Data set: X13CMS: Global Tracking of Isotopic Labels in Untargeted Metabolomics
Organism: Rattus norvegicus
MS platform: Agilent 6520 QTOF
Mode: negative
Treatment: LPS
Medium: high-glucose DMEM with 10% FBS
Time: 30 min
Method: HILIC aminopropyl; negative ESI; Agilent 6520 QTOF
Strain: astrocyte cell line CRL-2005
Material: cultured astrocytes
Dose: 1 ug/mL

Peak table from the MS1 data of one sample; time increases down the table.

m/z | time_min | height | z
1134.920 | 18.03 | 2.4e3 | -
1381.914 | 18.03 | 2.4e3 | -
1358.929 | 18.03 | 2.3e3 | -
1119.444 | 18.03 | 2.2e3 | -
965.963 | 18.04 | 5.0e3 | -
1242.946 | 18.04 | 3.9e3 | -
785.971 | 18.04 | 3.8e3 | -
1008.972 | 18.04 | 3.8e3 | -
844.956 | 18.04 | 3.6e3 | -
972.924 | 18.04 | 3.6e3 | -
702.970 | 18.04 | 3.5e3 | -
1282.941 | 18.04 | 3.5e3 | -
1194.955 | 18.04 | 3.0e3 | 1
843.461 | 18.04 | 2.7e3 | -
1125.977 | 18.04 | 2.6e3 | -
1228.915 | 18.04 | 2.3e3 | -
1446.916 | 18.04 | 2.2e3 | -
1078.941 | 18.06 | 5.5e3 | -
924.962 | 18.06 | 5.0e3 | 2
1158.951 | 18.06 | 4.7e3 | -
1118.936 | 18.06 | 4.1e3 | -
1229.916 | 18.06 | 3.3e3 | -
1072.971 | 18.06 | 2.8e3 | -
1101.486 | 18.06 | 2.8e3 | -
530.047 | 18.06 | 2.7e3 | -
1067.972 | 18.06 | 2.7e3 | -
1037.445 | 18.06 | 2.6e3 | 2
1154.954 | 18.06 | 2.4e3 | -
884.956 | 18.07 | 5.8e3 | -
1089.958 | 18.07 | 4.5e3 | -
926.463 | 18.07 | 3.1e3 | -
1276.939 | 18.07 | 2.9e3 | -
1107.932 | 18.07 | 2.7e3 | -
1219.909 | 18.07 | 2.5e3 | -
1187.929 | 18.07 | 2.4e3 | -
1289.927 | 18.07 | 2.3e3 | -
1475.913 | 18.07 | 2.3e3 | -
890.925 | 18.09 | 4.1e3 | -
962.969 | 18.09 | 3.3e3 | -
1199.922 | 18.09 | 3.0e3 | -
1270.915 | 18.09 | 2.9e3 | -
844.462 | 18.09 | 2.8e3 | -
1044.951 | 18.09 | 2.8e3 | -
1090.449 | 18.09 | 2.5e3 | -
1213.936 | 18.09 | 2.4e3 | -
815.474 | 18.09 | 2.4e3 | -
1464.900 | 18.09 | 2.4e3 | -
1340.919 | 18.09 | 2.3e3 | -
1429.923 | 18.09 | 2.3e3 | -
1453.893 | 18.09 | 2.2e3 | -
1126.945 | 18.09 | 2.2e3 | -
842.960 | 18.11 | 5.7e3 | -
799.012 | 18.11 | 4.8e3 | -
1036.935 | 18.11 | 4.7e3 | 1
1112.951 | 18.11 | 3.1e3 | -
967.452 | 18.11 | 2.8e3 | -
1434.925 | 18.11 | 2.6e3 | -
669.964 | 18.11 | 2.5e3 | -
1125.958 | 18.11 | 2.5e3 | -
1272.906 | 18.11 | 2.5e3 | -
1131.938 | 18.11 | 2.4e3 | -
1342.896 | 18.11 | 2.3e3 | -
1195.945 | 18.11 | 2.3e3 | -
365.262 | 18.11 | 2.3e3 | -
726.920 | 18.12 | 5.0e3 | -
1171.943 | 18.12 | 3.7e3 | -
1299.891 | 18.12 | 3.0e3 | -
1184.956 | 18.12 | 2.9e3 | -
1008.454 | 18.12 | 2.6e3 | -
1201.927 | 18.12 | 2.6e3 | 1
1177.906 | 18.12 | 2.3e3 | -
1236.935 | 18.12 | 2.2e3 | -
1076.945 | 18.14 | 6.8e3 | -
808.919 | 18.14 | 4.7e3 | 1
1159.939 | 18.14 | 4.2e3 | 1
871.942 | 18.14 | 4.1e3 | -
953.941 | 18.14 | 4.1e3 | -
1265.946 | 18.14 | 3.2e3 | -
762.952 | 18.14 | 3.1e3 | -
1105.922 | 18.14 | 2.5e3 | -
1023.918 | 18.14 | 2.5e3 | -
1351.929 | 18.14 | 2.4e3 | -
815.957 | 18.14 | 2.3e3 | -
1422.892 | 18.14 | 2.2e3 | -
843.957 | 18.15 | 5.8e3 | -
948.978 | 18.15 | 4.4e3 | -
1218.898 | 18.15 | 3.7e3 | -
775.998 | 18.15 | 3.5e3 | -
1188.915 | 18.15 | 3.1e3 | 1
1382.905 | 18.15 | 3.0e3 | -
856.471 | 18.15 | 2.9e3 | -
1258.913 | 18.15 | 2.9e3 | -
883.961 | 18.17 | 5.7e3 | 2
954.937 | 18.17 | 5.1e3 | 1
760.959 | 18.17 | 4.9e3 | -
1035.940 | 18.17 | 3.7e3 | -
657.993 | 18.17 | 3.5e3 | -
915.951 | 18.17 | 3.1e3 | -
857.982 | 18.17 | 2.9e3 | -
997.951 | 18.17 | 2.9e3 | -
914.439 | 18.17 | 2.8e3 | -
1078.443 | 18.17 | 2.8e3 | -
1079.931 | 18.17 | 2.6e3 | -
670.952 | 18.17 | 2.5e3 | -
1293.926 | 18.17 | 2.4e3 | -
1254.918 | 18.17 | 2.4e3 | -
1305.924 | 18.17 | 2.3e3 | -
1207.905 | 18.17 | 2.2e3 | -
1036.443 | 18.17 | 2.2e3 | -
693.998 | 18.18 | 4.4e3 | -
1024.915 | 18.18 | 3.8e3 | -
1147.918 | 18.18 | 3.1e3 | -
996.441 | 18.18 | 2.8e3 | -
1271.913 | 18.18 | 2.8e3 | -
803.460 | 18.18 | 2.6e3 | -
1170.928 | 18.18 | 2.6e3 | -
1113.947 | 18.18 | 2.4e3 | -
1298.901 | 18.18 | 2.4e3 | -
703.955 | 18.18 | 2.3e3 | -
1434.884 | 18.18 | 2.2e3 | -
1055.917 | 18.18 | 2.2e3 | -
1376.909 | 18.18 | 2.2e3 | -
1194.920 | 18.20 | 2.4e3 | -
1248.890 | 18.20 | 2.3e3 | -
1347.915 | 18.20 | 2.3e3 | -
1283.903 | 18.20 | 2.3e3 | -
994.945 | 18.21 | 8.7e3 | 1
913.941 | 18.21 | 6.6e3 | -
802.953 | 18.21 | 5.6e3 | 1
761.952 | 18.21 | 5.0e3 | -
1102.957 | 18.21 | 3.5e3 | -
1288.889 | 18.21 | 2.8e3 | 1
802.458 | 18.21 | 2.5e3 | -
1071.953 | 18.21 | 2.5e3 | -
873.435 | 18.21 | 2.5e3 | -
1328.878 | 18.21 | 2.4e3 | -
1211.936 | 18.21 | 2.4e3 | -
1095.900 | 18.21 | 2.4e3 | -
1142.941 | 18.21 | 2.3e3 | -
1257.891 | 18.21 | 2.3e3 | -
1189.428 | 18.21 | 2.3e3 | -
872.935 | 18.23 | 5.5e3 | -
880.971 | 18.23 | 3.9e3 | -
908.967 | 18.23 | 2.9e3 | -
1464.886 | 18.23 | 2.7e3 | -
1107.911 | 18.23 | 2.7e3 | -
1259.894 | 18.23 | 2.4e3 | -
365.262 | 18.23 | 2.3e3 | -
978.472 | 18.23 | 2.3e3 | -
860.926 | 18.25 | 4.3e3 | -
719.952 | 18.25 | 4.0e3 | -
1300.898 | 18.25 | 3.4e3 | 1
832.436 | 18.25 | 2.7e3 | -
955.438 | 18.25 | 2.7e3 | -
1090.932 | 18.25 | 2.7e3 | -
1370.887 | 18.25 | 2.6e3 | -
801.959 | 18.26 | 5.2e3 | -
983.917 | 18.26 | 4.0e3 | -
751.959 | 18.26 | 3.6e3 | -
778.934 | 18.26 | 3.3e3 | -
1206.934 | 18.26 | 3.2e3 | -
1135.901 | 18.26 | 3.2e3 | -
1265.926 | 18.26 | 2.5e3 | -
1001.955 | 18.26 | 2.3e3 | -
1352.885 | 18.26 | 2.2e3 | -
913.443 | 18.26 | 2.2e3 | -
1329.887 | 18.26 | 2.2e3 | -
644.917 | 18.28 | 5.1e3 | -
1241.913 | 18.28 | 3.3e3 | -
885.956 | 18.28 | 3.1e3 | -
837.970 | 18.28 | 3.0e3 | -
818.920 | 18.28 | 2.8e3 | -
982.919 | 18.28 | 2.8e3 | -
701.012 | 18.28 | 2.7e3 | -
1271.894 | 18.28 | 2.7e3 | 1
900.925 | 18.28 | 2.6e3 | -
1055.902 | 18.28 | 2.5e3 | -
1129.935 | 18.28 | 2.5e3 | -
1177.888 | 18.28 | 2.4e3 | 1
1119.914 | 18.28 | 2.4e3 | -
856.462 | 18.28 | 2.3e3 | -
1287.873 | 18.28 | 2.3e3 | -
775.981 | 18.29 | 3.1e3 | -
1008.930 | 18.29 | 2.6e3 | -
1246.893 | 18.29 | 2.6e3 | -
919.960 | 18.29 | 2.5e3 | -
1190.884 | 18.29 | 2.5e3 | -
1260.906 | 18.29 | 2.4e3 | -
1170.903 | 18.29 | 2.4e3 | -
1096.886 | 18.29 | 2.4e3 | -
1137.901 | 18.29 | 2.3e3 | -
1219.893 | 18.29 | 2.3e3 | -
721.936 | 18.29 | 2.2e3 | -
789.937 | 18.31 | 3.7e3 | -
943.915 | 18.31 | 3.4e3 | -
1106.912 | 18.31 | 3.3e3 | -
1030.910 | 18.31 | 3.2e3 | -
1025.914 | 18.31 | 3.2e3 | 1
1194.871 | 18.31 | 3.0e3 | -
1258.890 | 18.31 | 2.8e3 | -
